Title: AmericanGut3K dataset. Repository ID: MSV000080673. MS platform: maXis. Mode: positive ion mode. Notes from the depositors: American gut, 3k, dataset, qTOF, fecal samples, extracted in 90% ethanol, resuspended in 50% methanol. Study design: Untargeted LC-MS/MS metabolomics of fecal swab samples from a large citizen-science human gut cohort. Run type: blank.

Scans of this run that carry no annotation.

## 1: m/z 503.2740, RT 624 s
190.987   23; 203.013   29; 231.101   48; 258.956   49; 281.252   29; 299.170   26; 309.123   26; 317.126   21; 352.794   22; 399.236   58; 411.277   56; 437.195   21; 457.281   87; 464.933   21; 501.321   74; 501.391   100

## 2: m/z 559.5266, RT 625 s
85.101   7; 88.046   10; 117.090   6; 157.126   17; 217.052   5; 252.190   5; 321.234   8; 341.197   5; 354.968   7; 363.349   5; 388.791   6; 412.278   7; 418.268   6; 457.265   6; 458.276   6; 496.825   5; 511.507   5; 515.307   21; 516.309   8; 517.352   8; 527.848   7; 528.478   6; 538.337   6; 539.415   5; 551.295   6; 556.361   8; 557.378   11; 559.518   100

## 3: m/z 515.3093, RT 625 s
80.931   28; 136.049   26; 140.067   59; 274.174   24; 281.100   33; 302.286   42; 329.159   23; 333.207   33; 346.972   35; 376.266   29; 446.160   24; 468.369   32; 469.260   40; 469.328   100; 469.366   27; 470.314   76; 512.258   40; 512.378   47; 512.500   72; 512.995   23; 513.388   37; 513.501   36

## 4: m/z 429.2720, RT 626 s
90.976   7; 93.070   8; 123.042   7; 135.084   8; 140.973   9; 259.892   5; 259.939   6; 262.871   5; 263.167   7; 293.214   7; 390.942   7; 406.982   5; 427.304   100

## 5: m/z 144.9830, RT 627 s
121.965   100; 131.962   13; 144.981   21

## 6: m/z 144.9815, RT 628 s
121.965   100; 131.962   14; 144.982   24

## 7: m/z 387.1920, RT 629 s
90.982   6; 116.113   5; 135.116   5; 162.914   5; 231.044   5; 270.158   6; 284.156   4; 295.181   3; 318.993   3; 339.357   4; 341.196   30; 343.032   4; 343.175   5; 377.753   6; 384.962   4; 385.213   4; 385.258   29; 385.293   11; 387.196   100

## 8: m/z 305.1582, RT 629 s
80.947   4; 113.065   5; 180.076   7; 212.242   5; 245.128   7; 264.997   7; 303.042   4; 303.145   9; 303.309   6; 305.159   100

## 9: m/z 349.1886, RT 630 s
165.054   27; 281.136   28; 347.130   100; 347.160   65; 347.245   20

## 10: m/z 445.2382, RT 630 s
277.074   5; 341.182   3; 352.972   5; 358.191   3; 398.798   5; 399.222   3; 400.238   6; 401.238   3; 442.962   2; 443.128   4; 443.294   9; 443.329   13; 445.242   100

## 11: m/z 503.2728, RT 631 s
87.045   23; 106.963   19; 158.972   27; 168.080   49; 231.082   26; 274.073   37; 298.967   17; 303.098   18; 337.061   23; 340.139   23; 351.167   23; 399.235   16; 400.238   21; 415.204   23; 438.205   21; 457.280   37; 458.286   21; 464.975   23; 500.363   14; 500.418   27; 501.102   54; 501.332   62; 501.373   100
